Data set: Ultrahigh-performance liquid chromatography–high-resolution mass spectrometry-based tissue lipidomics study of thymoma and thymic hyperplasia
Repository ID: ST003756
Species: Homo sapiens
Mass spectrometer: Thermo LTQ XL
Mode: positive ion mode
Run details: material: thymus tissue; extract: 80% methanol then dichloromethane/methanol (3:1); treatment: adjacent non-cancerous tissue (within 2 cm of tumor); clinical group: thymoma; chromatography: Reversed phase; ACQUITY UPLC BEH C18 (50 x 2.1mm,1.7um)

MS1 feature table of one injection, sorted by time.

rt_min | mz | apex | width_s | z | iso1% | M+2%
12.07 | 113.107 | 6.9e4 | 27 | - | - | -
12.07 | 198.658 | 3.2e3 | 29 | - | - | -
12.09 | 141.138 | 7.6e3 | 74 | - | - | -
12.09 | 816.634 | 6.4e3 | 29 | - | - | -
12.12 | 786.604 | 2.8e3 | 11 | 1 | 53 | -
12.14 | 578.585 | 2.9e4 | 15 | 1 | 30 | 7
12.14 | 130.158 | 2.4e4 | 277 | - | - | -
12.16 | 690.600 | 1.1e4 | 17 | 1 | 47 | -
12.16 | 196.760 | 5.6e3 | 15 | - | - | -
12.16 | 161.070 | 3.7e3 | 7 | - | - | -
12.16 | 112.050 | 3.6e3 | 27 | - | - | -
12.16 | 734.603 | 2.8e3 | 21 | - | - | -
12.22 | 814.630 | 6.7e4 | 23 | 1 | 35 | -
12.22 | 662.569 | 8.1e3 | 19 | - | - | -
12.22 | 730.571 | 3.6e3 | 17 | - | - | -
12.22 | 432.236 | 2.8e3 | 23 | - | - | -
12.24 | 151.096 | 9.0e3 | 16 | - | - | -
12.24 | 218.138 | 4.4e3 | 40 | - | - | -
12.26 | 111.091 | 5.0e4 | 40 | - | - | -
12.26 | 196.762 | 4.7e3 | 8 | - | - | -
12.26 | 131.117 | 3.8e3 | 16 | - | - | -
12.28 | 139.122 | 2.3e4 | 123 | - | - | -
12.30 | 100.075 | 5.3e3 | 17 | - | - | -
12.33 | 113.107 | 6.8e4 | 9 | - | - | -
12.33 | 115.122 | 5.5e4 | 36 | - | - | -
12.33 | 594.579 | 3.7e3 | 18 | - | - | -
12.37 | 646.610 | 9.7e3 | 22 | 1 | 51 | 11
12.37 | 157.133 | 8.8e3 | 106 | - | - | -
12.37 | 150.112 | 7.8e3 | 67 | - | - | -
12.37 | 102.125 | 6.0e3 | 6 | - | - | -
12.39 | 113.107 | 7.1e4 | 8 | - | - | -
12.39 | 196.767 | 5.0e3 | 9 | - | - | -
12.41 | 198.659 | 3.4e3 | 21 | - | - | -
12.41 | 406.916 | 3.2e3 | 39 | - | - | -
12.43 | 132.101 | 6.9e4 | 5 | - | - | -
12.43 | 115.122 | 5.1e4 | 8 | - | - | -
12.43 | 194.117 | 5.3e3 | 100 | - | - | -
12.45 | 141.113 | 1.4e4 | 120 | - | - | -
12.49 | 116.143 | 4.3e4 | 219 | - | - | -
12.49 | 111.055 | 3.6e3 | 7 | - | - | -
12.49 | 156.149 | 3.4e3 | 23 | - | - | -
12.49 | 143.081 | 3.1e3 | 8 | - | - | -
12.49 | 621.597 | 3.1e3 | 20 | - | - | -
12.51 | 102.125 | 5.9e3 | 11 | - | - | -
12.53 | 720.550 | 3.5e3 | 22 | 1 | 47 | -
12.55 | 384.934 | 1.0e4 | 141 | - | - | -
12.55 | 620.595 | 6.7e3 | 22 | - | - | -
12.59 | 307.054 | 3.2e3 | 52 | - | - | -
12.59 | 173.201 | 3.1e3 | 97 | - | - | -
12.59 | 115.086 | 2.8e3 | 13 | - | - | -
12.65 | 113.107 | 7.0e4 | 10 | - | - | -
12.66 | 610.622 | 1.7e4 | 15 | 1 | 34 | 9
12.66 | 565.564 | 5.7e3 | 17 | 1 | 40 | -
12.66 | 156.149 | 3.6e3 | 20 | - | - | -
12.68 | 772.581 | 7.1e3 | 36 | 1 | 54 | -
12.70 | 178.036 | 3.8e3 | 76 | - | - | -
12.74 | 132.101 | 7.1e4 | 13 | - | - | -
12.74 | 768.547 | 3.3e3 | 21 | - | - | -
12.76 | 103.122 | 1.3e4 | 243 | - | - | -
12.76 | 139.049 | 4.9e3 | 59 | - | - | -
12.80 | 109.075 | 5.6e3 | 137 | - | - | -
12.80 | 643.632 | 4.8e3 | 72 | - | - | -
12.80 | 117.146 | 3.2e3 | 31 | - | - | -
12.82 | 690.599 | 6.1e3 | 20 | - | - | -
12.82 | 196.762 | 5.4e3 | 16 | - | - | -
12.86 | 122.096 | 5.7e3 | 69 | - | - | -
12.88 | 115.122 | 5.3e4 | 8 | - | - | -
12.88 | 114.091 | 1.0e4 | 323 | - | - | -
12.93 | 196.762 | 4.8e3 | 24 | - | - | -
12.97 | 460.267 | 9.1e3 | 307 | - | - | -
12.97 | 196.760 | 4.4e3 | 5 | - | - | -
12.97 | 812.612 | 3.7e3 | 15 | 1 | 45 | -
12.99 | 662.568 | 3.7e3 | 17 | 1 | 36 | -
12.99 | 611.182 | 2.9e3 | 54 | - | - | -
13.01 | 116.106 | 1.7e4 | 311 | - | - | -
13.03 | 115.122 | 5.5e4 | 22 | - | - | -
13.03 | 117.138 | 3.1e4 | 275 | - | - | -
13.03 | 716.615 | 9.2e3 | 21 | 1 | 47 | -
13.03 | 240.180 | 7.3e3 | 152 | - | - | -
13.05 | 104.106 | 2.2e4 | 280 | - | - | -
13.05 | 688.584 | 4.9e3 | 16 | - | - | -
13.05 | 218.211 | 3.3e3 | 15 | - | - | -
13.09 | 111.091 | 4.9e4 | 96 | - | - | -
13.09 | 352.247 | 2.8e3 | 71 | - | - | -
13.11 | 100.111 | 2.1e4 | 226 | - | - | -
13.11 | 143.154 | 1.3e4 | 112 | - | - | -
13.13 | 761.650 | 1.6e4 | 20 | 1 | 39 | -
13.13 | 158.117 | 3.9e3 | 18 | - | - | -
13.17 | 167.012 | 9.3e3 | 103 | - | - | -
13.19 | 799.665 | 1.6e4 | 23 | - | - | -
13.21 | 294.981 | 5.5e3 | 220 | - | - | -
13.21 | 668.652 | 3.9e3 | 23 | - | - | -
13.24 | 813.680 | 7.5e3 | 26 | 1 | 74 | 17
13.26 | 196.764 | 5.6e3 | 13 | - | - | -
13.26 | 832.694 | 3.8e3 | 24 | - | - | -
13.28 | 196.766 | 4.9e3 | 5 | - | - | -
13.32 | 758.265 | 4.1e3 | 17 | - | - | -
13.38 | 758.254 | 1.1e4 | 13 | - | - | -
13.38 | 831.691 | 7.7e3 | 22 | - | - | -
13.38 | 759.185 | 7.0e3 | 11 | - | - | -
13.38 | 196.759 | 5.8e3 | 6 | - | - | -
13.40 | 759.200 | 1.1e4 | 21 | - | - | -
13.40 | 760.196 | 9.5e3 | 18 | 1 | 48 | 24
13.41 | 814.280 | 1.2e4 | 18 | 1 | 61 | 34
13.41 | 759.286 | 4.0e3 | 14 | 1 | 59 | -
13.41 | 788.270 | 3.5e3 | 9 | - | - | -
13.41 | 198.653 | 3.5e3 | 17 | - | - | -
13.41 | 149.128 | 3.3e3 | 10 | - | - | -
13.43 | 759.174 | 4.2e3 | 17 | 1 | 76 | -
13.43 | 759.153 | 3.6e3 | 14 | - | - | -
13.43 | 189.558 | 3.0e3 | 20 | - | - | -
13.45 | 759.253 | 7.5e3 | 11 | 1 | 42 | 35
13.45 | 760.150 | 3.0e3 | 11 | - | - | -
13.47 | 115.122 | 5.2e4 | 15 | - | - | -
13.47 | 758.184 | 9.1e3 | 13 | - | - | -
13.47 | 760.184 | 5.4e3 | 13 | 1 | 49 | -
13.47 | 809.229 | 4.3e3 | 19 | 1 | 64 | -
13.47 | 759.264 | 4.0e3 | 22 | 1 | 69 | 67
13.47 | 758.324 | 2.8e3 | 12 | - | - | -
13.49 | 774.652 | 1.3e4 | 29 | 1 | 30 | -
13.49 | 758.153 | 5.0e3 | 14 | - | - | -
13.52 | 100.111 | 2.0e4 | 51 | - | - | -
13.54 | 156.149 | 3.4e3 | 76 | - | - | -
13.56 | 773.650 | 3.3e4 | 26 | - | - | -
13.56 | 758.193 | 8.2e3 | 10 | 1 | 64 | -
13.56 | 805.675 | 3.5e3 | 13 | - | - | -
13.58 | 196.760 | 5.7e3 | 19 | - | - | -
13.58 | 802.627 | 3.7e3 | 24 | - | - | -
13.58 | 172.152 | 3.2e3 | 13 | - | - | -
13.60 | 762.236 | 4.0e3 | 6 | - | - | -
13.62 | 122.096 | 7.0e3 | 38 | - | - | -
13.62 | 228.149 | 4.5e3 | 29 | - | - | -
13.63 | 804.667 | 3.0e3 | 44 | - | - | -
13.65 | 113.107 | 6.8e4 | 9 | - | - | -
13.65 | 115.122 | 5.0e4 | 42 | - | - | -
13.73 | 144.138 | 2.8e3 | 29 | - | - | -
13.79 | 145.169 | 6.7e4 | 7 | - | - | -
13.79 | 113.107 | 6.4e4 | 6 | - | - | -
13.81 | 818.586 | 6.7e3 | 42 | - | - | -
13.81 | 314.268 | 3.0e3 | 14 | - | - | -
13.82 | 330.336 | 2.6e4 | 317 | - | - | -
13.82 | 591.493 | 3.9e3 | 15 | 1 | 43 | -
13.82 | 639.474 | 3.7e3 | 19 | - | - | -
13.84 | 198.653 | 4.1e3 | 19 | - | - | -
13.86 | 690.601 | 4.5e4 | 11 | 1 | 36 | 6
13.88 | 586.538 | 2.2e4 | 16 | 1 | 30 | 6
13.88 | 716.615 | 3.4e3 | 11 | 1 | 64 | -
13.90 | 113.107 | 6.3e4 | 73 | - | - | -
13.90 | 662.570 | 4.6e4 | 10 | 1 | 35 | 7
13.90 | 782.602 | 1.4e4 | 12 | 1 | 45 | 16
13.90 | 531.348 | 5.5e3 | 71 | - | - | -
13.90 | 824.648 | 3.9e3 | 12 | 1 | 77 | -
13.90 | 844.602 | 3.2e3 | 36 | - | - | -
13.90 | 480.306 | 3.0e3 | 14 | - | - | -
13.90 | 640.602 | 2.8e3 | 8 | - | - | -
13.92 | 792.667 | 1.2e4 | 22 | 1 | 51 | -
13.92 | 688.584 | 4.7e3 | 9 | - | - | -
13.92 | 819.591 | 3.7e3 | 52 | - | - | -
13.94 | 774.635 | 5.0e4 | 12 | 1 | 32 | 10
13.94 | 762.597 | 1.3e4 | 12 | 1 | 37 | -
13.94 | 764.636 | 7.3e3 | 20 | 1 | 53 | -
13.94 | 650.641 | 3.0e3 | 11 | - | - | -
13.95 | 617.508 | 1.2e4 | 11 | 1 | 37 | -
13.95 | 877.684 | 4.2e3 | 13 | - | - | -
13.95 | 633.482 | 3.7e3 | 10 | 1 | 34 | -
13.97 | 665.491 | 5.4e3 | 11 | 1 | 47 | -
13.97 | 790.651 | 5.1e3 | 13 | 1 | 74 | -
13.99 | 530.345 | 2.1e4 | 141 | - | - | -
13.99 | 818.683 | 1.3e4 | 16 | - | - | -
14.01 | 430.407 | 1.7e4 | 64 | 1 | 12 | -
14.01 | 876.681 | 5.8e3 | 12 | - | - | -
14.01 | 402.392 | 4.5e3 | 30 | - | - | -
14.01 | 144.065 | 3.6e3 | 9 | - | - | -
14.03 | 643.523 | 9.0e3 | 10 | 1 | 60 | -
14.03 | 794.604 | 3.1e3 | 77 | - | - | -
14.05 | 819.686 | 8.1e3 | 14 | - | - | -
14.05 | 1134.782 | 7.0e3 | 9 | 1 | 91 | 33
14.05 | 464.371 | 6.1e3 | 37 | - | - | -
14.05 | 691.506 | 3.9e3 | 9 | - | - | -
14.06 | 437.344 | 2.0e4 | 49 | - | - | -
14.06 | 552.569 | 7.2e3 | 7 | 1 | 29 | -
14.06 | 634.610 | 6.5e3 | 11 | - | - | -
14.06 | 1151.809 | 4.5e3 | 8 | 1 | 34 | -
14.06 | 635.614 | 4.3e3 | 9 | - | - | -
14.06 | 431.382 | 4.1e3 | 48 | - | - | -
14.06 | 659.498 | 3.4e3 | 12 | - | - | -
14.06 | 461.270 | 3.3e3 | 12 | - | - | -
14.06 | 668.652 | 3.0e3 | 31 | - | - | -
14.08 | 730.571 | 3.8e3 | 11 | - | - | -
14.10 | 922.767 | 3.6e3 | 15 | - | - | -
14.12 | 487.038 | 4.1e3 | 41 | - | - | -
14.12 | 761.225 | 2.8e3 | 13 | - | - | -
14.14 | 949.785 | 5.2e3 | 21 | - | - | -
14.14 | 517.427 | 5.2e3 | 47 | - | - | -
14.14 | 318.942 | 3.2e3 | 29 | - | - | -
14.14 | 920.751 | 3.1e3 | 22 | - | - | -
14.14 | 752.637 | 2.8e3 | 15 | - | - | -
14.15 | 651.673 | 4.7e3 | 7 | - | - | -
14.15 | 457.434 | 3.8e3 | 47 | - | - | -
14.15 | 438.347 | 2.8e3 | 19 | - | - | -
14.17 | 1108.767 | 1.7e4 | 9 | 1 | 58 | 27
14.17 | 1125.795 | 4.6e3 | 9 | 1 | 66 | -
14.17 | 800.649 | 3.7e3 | 14 | 1 | 73 | -
14.17 | 736.540 | 3.3e3 | 25 | 1 | 60 | -
14.17 | 663.450 | 2.8e3 | 9 | - | - | -
14.19 | 664.585 | 4.0e4 | 9 | 1 | 39 | -
14.19 | 692.617 | 3.8e4 | 8 | 1 | 36 | 8
14.19 | 848.693 | 4.0e3 | 24 | - | - | -
14.19 | 844.698 | 2.9e3 | 10 | 1 | 58 | -
14.21 | 516.424 | 2.3e4 | 51 | - | - | -
14.21 | 640.574 | 5.8e3 | 10 | - | - | -
14.21 | 416.371 | 5.2e3 | 22 | - | - | -
14.21 | 1146.319 | 3.5e3 | 5 | 1 | 98 | 91
14.21 | 706.571 | 2.9e3 | 7 | - | - | -
14.23 | 852.678 | 4.8e3 | 9 | - | - | -
14.25 | 675.674 | 6.5e3 | 6 | 1 | 39 | -
14.25 | 488.392 | 5.5e3 | 44 | - | - | -
14.26 | 813.722 | 2.4e4 | 10 | 1 | 40 | -
14.26 | 716.637 | 2.3e4 | 8 | 1 | 37 | 10
14.26 | 630.616 | 1.5e4 | 6 | 1 | 29 | -
14.26 | 688.606 | 1.1e4 | 8 | 1 | 34 | -
14.26 | 813.767 | 1.0e4 | 8 | - | - | -
14.26 | 1017.622 | 6.4e3 | 10 | 1 | 62 | -
14.26 | 813.563 | 4.7e3 | 10 | - | - | -
14.26 | 733.590 | 3.9e3 | 8 | - | - | -
14.26 | 849.699 | 2.9e3 | 16 | - | - | -
14.28 | 883.645 | 4.5e4 | 7 | 1 | 43 | 10
14.28 | 835.662 | 3.0e4 | 8 | 1 | 46 | 11
14.30 | 972.730 | 1.3e4 | 7 | 1 | 48 | -
14.30 | 203.423 | 7.0e3 | 11 | - | - | -
14.30 | 951.631 | 6.6e3 | 8 | 1 | 53 | -
14.30 | 738.621 | 4.7e3 | 37 | - | - | -
14.30 | 203.674 | 3.5e3 | 9 | - | - | -
14.30 | 814.809 | 3.3e3 | 10 | - | - | -
14.31 | 816.644 | 5.5e4 | 9 | - | - | -
14.31 | 814.642 | 1.1e4 | 12 | 1 | 23 | -
14.31 | 732.587 | 9.0e3 | 8 | - | - | -
14.31 | 196.764 | 8.0e3 | 13 | - | - | -
14.31 | 825.659 | 6.2e3 | 8 | 2 | 136 | -
14.31 | 198.649 | 5.3e3 | 10 | - | - | -
14.31 | 814.604 | 5.1e3 | 8 | - | - | -
14.31 | 973.787 | 4.1e3 | 36 | - | - | -
14.31 | 810.676 | 3.6e3 | 5 | - | - | -
14.31 | 922.286 | 3.4e3 | 18 | 1 | 61 | 65
14.31 | 814.778 | 3.3e3 | 6 | - | - | -
14.31 | 198.644 | 3.0e3 | 11 | - | - | -
14.33 | 813.631 | 1.1e4 | 9 | 1 | 42 | -
14.33 | 813.742 | 9.6e3 | 13 | 1 | 77 | -
14.33 | 198.650 | 5.7e3 | 47 | - | - | -
14.33 | 782.649 | 5.1e3 | 8 | - | - | -
14.33 | 965.918 | 2.8e3 | 12 | - | - | -
14.35 | 812.653 | 8.0e3 | 8 | 2 | 102 | -
14.35 | 826.673 | 3.6e3 | 14 | - | - | -
14.35 | 851.636 | 3.0e3 | 7 | - | - | -
14.37 | 594.580 | 4.2e4 | 7 | 1 | 30 | -
14.37 | 857.629 | 4.1e4 | 8 | 1 | 51 | 12
14.37 | 809.648 | 3.0e4 | 8 | 1 | 39 | -
14.37 | 817.647 | 2.1e4 | 11 | 1 | 32 | -
14.37 | 196.919 | 7.3e3 | 10 | - | - | -
14.37 | 819.688 | 3.3e3 | 39 | - | - | -
14.37 | 675.638 | 3.3e3 | 4 | - | - | -
14.37 | 198.659 | 3.2e3 | 19 | - | - | -
14.37 | 618.190 | 3.1e3 | 12 | - | - | -
14.38 | 691.669 | 2.5e4 | 7 | 1 | 40 | 13
14.38 | 788.700 | 1.9e4 | 7 | 1 | 20 | -
14.38 | 946.715 | 1.1e4 | 7 | 1 | 61 | -
14.38 | 639.637 | 8.9e3 | 9 | 1 | 44 | -
14.38 | 925.616 | 7.6e3 | 8 | 1 | 45 | -
14.38 | 799.644 | 7.5e3 | 7 | 2 | 103 | -
14.38 | 842.658 | 6.4e3 | 9 | 1 | 62 | -
14.38 | 991.607 | 6.1e3 | 10 | 1 | 50 | -
14.38 | 794.610 | 3.8e3 | 25 | - | - | -
14.38 | 197.170 | 3.7e3 | 8 | - | - | -
14.40 | 646.612 | 6.0e4 | 7 | 1 | 38 | -
14.40 | 839.697 | 4.2e4 | 7 | 1 | 42 | -
14.40 | 787.741 | 1.2e4 | 8 | 1 | 51 | -
14.40 | 787.605 | 1.1e4 | 9 | 1 | 52 | -
14.40 | 787.591 | 9.5e3 | 9 | 1 | 48 | -
14.40 | 273.493 | 6.6e3 | 36 | - | - | -
14.40 | 429.299 | 3.7e3 | 12 | - | - | -
14.40 | 628.597 | 3.7e3 | 8 | - | - | -
14.40 | 874.708 | 3.0e3 | 17 | - | - | -
14.40 | 944.751 | 2.8e3 | 45 | - | - | -
14.42 | 800.659 | 4.8e3 | 9 | - | - | -
14.42 | 693.619 | 3.1e3 | 6 | - | - | -
14.43 | 620.596 | 5.1e4 | 7 | 1 | 32 | -
14.43 | 665.652 | 1.4e4 | 6 | 1 | 59 | -
14.43 | 494.563 | 7.1e3 | 40 | 1 | 45 | -
14.43 | 683.598 | 3.8e3 | 15 | - | - | -
14.43 | 630.617 | 3.4e3 | 6 | - | - | -
14.43 | 602.584 | 2.9e3 | 8 | - | - | -
14.45 | 686.553 | 4.2e3 | 35 | - | - | -
14.45 | 614.595 | 3.4e3 | 16 | - | - | -
14.47 | 924.741 | 3.3e4 | 6 | 1 | 51 | 22
14.47 | 896.709 | 1.6e4 | 6 | 1 | 44 | -
14.47 | 504.511 | 4.5e3 | 14 | - | - | -
14.47 | 818.586 | 3.7e3 | 13 | - | - | -
14.48 | 771.636 | 2.8e3 | 11 | - | - | -
14.50 | 622.611 | 5.0e4 | 7 | 1 | 30 | -
14.50 | 752.637 | 5.8e3 | 26 | 1 | 54 | -
14.52 | 698.253 | 3.7e4 | 12 | 1 | 52 | 31
14.52 | 544.455 | 2.1e4 | 49 | 1 | 32 | -
14.52 | 780.668 | 1.1e4 | 11 | 1 | 59 | -
14.52 | 956.788 | 9.8e3 | 13 | - | - | -
14.52 | 134.986 | 9.4e3 | 22 | - | - | -
14.52 | 928.756 | 7.8e3 | 13 | - | - | -
14.52 | 682.596 | 6.7e3 | 17 | - | - | -
14.52 | 626.569 | 4.2e3 | 19 | - | - | -
14.52 | 634.622 | 3.7e3 | 20 | - | - | -
14.52 | 654.600 | 3.1e3 | 25 | - | - | -
14.52 | 659.625 | 3.1e3 | 16 | - | - | -
14.54 | 806.683 | 1.4e4 | 12 | 1 | 45 | -
14.54 | 778.653 | 6.1e3 | 16 | - | - | -
14.54 | 818.683 | 4.6e3 | 18 | - | - | -
14.54 | 185.164 | 3.0e3 | 68 | - | - | -
14.54 | 656.618 | 3.0e3 | 7 | - | - | -
14.54 | 990.828 | 2.9e3 | 14 | - | - | -
14.56 | 708.611 | 4.8e4 | 6 | 1 | 33 | 7
14.56 | 810.679 | 2.6e4 | 7 | 1 | 47 | 9
14.56 | 680.580 | 1.7e4 | 7 | 1 | 39 | -
14.56 | 654.564 | 5.7e3 | 25 | - | - | -
14.56 | 425.361 | 3.6e3 | 38 | - | - | -
14.56 | 1069.847 | 3.0e3 | 7 | - | - | -
14.57 | 774.598 | 2.4e4 | 8 | 1 | 47 | 13
14.57 | 632.606 | 6.0e3 | 43 | 1 | 47 | -
14.57 | 470.418 | 5.9e3 | 41 | 1 | 33 | -
14.57 | 800.612 | 5.8e3 | 7 | 1 | 57 | -
14.57 | 719.598 | 4.6e3 | 34 | - | - | -
14.57 | 196.154 | 4.0e3 | 32 | - | - | -
14.57 | 964.777 | 2.8e3 | 34 | - | - | -
14.59 | 734.626 | 1.6e4 | 7 | 1 | 48 | -
14.59 | 954.771 | 6.3e3 | 20 | 1 | 52 | -
14.59 | 518.454 | 4.9e3 | 38 | 1 | 40 | -
14.59 | 832.699 | 4.7e3 | 16 | 1 | 46 | -
14.59 | 777.777 | 4.0e3 | 14 | - | - | -
14.59 | 779.656 | 3.2e3 | 18 | - | - | -
14.61 | 784.664 | 3.4e4 | 5 | 1 | 45 | 10
14.61 | 709.512 | 2.7e4 | 39 | - | - | -
14.61 | 660.638 | 2.4e4 | 30 | 1 | 48 | -
14.61 | 522.595 | 2.4e4 | 28 | 1 | 32 | -
14.61 | 768.669 | 1.0e4 | 14 | 1 | 46 | -
14.61 | 952.815 | 9.7e3 | 7 | 1 | 46 | -
14.61 | 924.782 | 8.0e3 | 15 | 1 | 75 | -
14.61 | 706.595 | 7.2e3 | 6 | 1 | 57 | -
14.61 | 1122.786 | 5.5e3 | 5 | 1 | 87 | -
14.61 | 658.621 | 5.5e3 | 38 | - | - | -
14.61 | 312.016 | 5.3e3 | 38 | - | - | -
14.61 | 151.061 | 4.7e3 | 19 | - | - | -
14.61 | 741.640 | 3.2e3 | 26 | - | - | -
14.61 | 352.247 | 3.0e3 | 13 | - | - | -
14.63 | 794.685 | 5.5e4 | 10 | 1 | 40 | -
14.63 | 572.486 | 1.6e4 | 32 | - | - | -
14.63 | 638.653 | 1.0e4 | 7 | 1 | 35 | -
14.63 | 951.802 | 6.6e3 | 18 | - | - | -
14.63 | 725.674 | 6.6e3 | 7 | - | - | -
14.63 | 592.600 | 5.5e3 | 7 | - | - | -
14.63 | 972.782 | 5.4e3 | 33 | - | - | -
14.63 | 979.834 | 4.0e3 | 16 | - | - | -
14.63 | 690.600 | 3.8e3 | 6 | - | - | -
14.63 | 116.081 | 3.4e3 | 38 | - | - | -
14.63 | 1073.801 | 3.0e3 | 10 | - | - | -
14.63 | 637.657 | 2.7e3 | 6 | - | - | -
14.64 | 700.258 | 5.6e3 | 7 | - | - | -
14.64 | 609.626 | 5.5e3 | 14 | - | - | -
14.64 | 532.543 | 4.5e3 | 12 | - | - | -
14.64 | 1046.779 | 3.0e3 | 11 | - | - | -
14.66 | 766.653 | 2.2e4 | 11 | 1 | 51 | -
14.66 | 593.594 | 6.3e3 | 5 | - | - | -
14.68 | 835.265 | 7.9e3 | 9 | - | - | -
14.70 | 888.299 | 1.1e4 | 7 | - | - | -
14.70 | 889.300 | 1.0e4 | 5 | 1 | 66 | 31
14.70 | 196.757 | 9.1e3 | 33 | - | - | -
14.70 | 793.673 | 9.1e3 | 13 | - | - | -
14.70 | 833.170 | 8.1e3 | 5 | - | - | -
14.70 | 873.263 | 7.0e3 | 6 | 1 | 83 | 58
14.70 | 796.689 | 6.2e3 | 10 | - | - | -
14.70 | 740.637 | 5.5e3 | 22 | - | - | -
14.70 | 208.063 | 5.4e3 | 6 | - | - | -
14.70 | 573.489 | 5.3e3 | 21 | - | - | -
14.70 | 208.313 | 4.8e3 | 6 | - | - | -
14.70 | 794.595 | 4.0e3 | 26 | - | - | -
14.70 | 859.646 | 3.5e3 | 5 | - | - | -
14.70 | 662.642 | 3.4e3 | 32 | - | - | -
14.70 | 208.562 | 2.9e3 | 5 | - | - | -
14.70 | 198.657 | 2.9e3 | 6 | - | - | -
14.70 | 854.740 | 2.9e3 | 17 | - | - | -
14.70 | 635.642 | 2.8e3 | 16 | - | - | -
14.70 | 533.545 | 2.7e3 | 9 | - | - | -
14.71 | 827.697 | 2.2e4 | 14 | 1 | 43 | -
14.71 | 883.248 | 1.7e4 | 6 | 1 | 86 | 59
14.71 | 950.798 | 1.0e4 | 19 | - | - | -
14.73 | 820.700 | 3.1e4 | 13 | 1 | 62 | 12
14.73 | 847.621 | 7.8e3 | 13 | - | - | -
14.73 | 540.532 | 3.6e3 | 43 | - | - | -
14.73 | 644.635 | 3.2e3 | 80 | - | - | -
14.73 | 990.794 | 3.2e3 | 9 | - | - | -
14.75 | 792.669 | 1.5e4 | 15 | - | - | -
14.75 | 823.663 | 1.0e4 | 7 | 1 | 52 | -
14.75 | 949.785 | 1.0e4 | 18 | - | - | -
14.75 | 978.828 | 5.9e3 | 15 | - | - | -
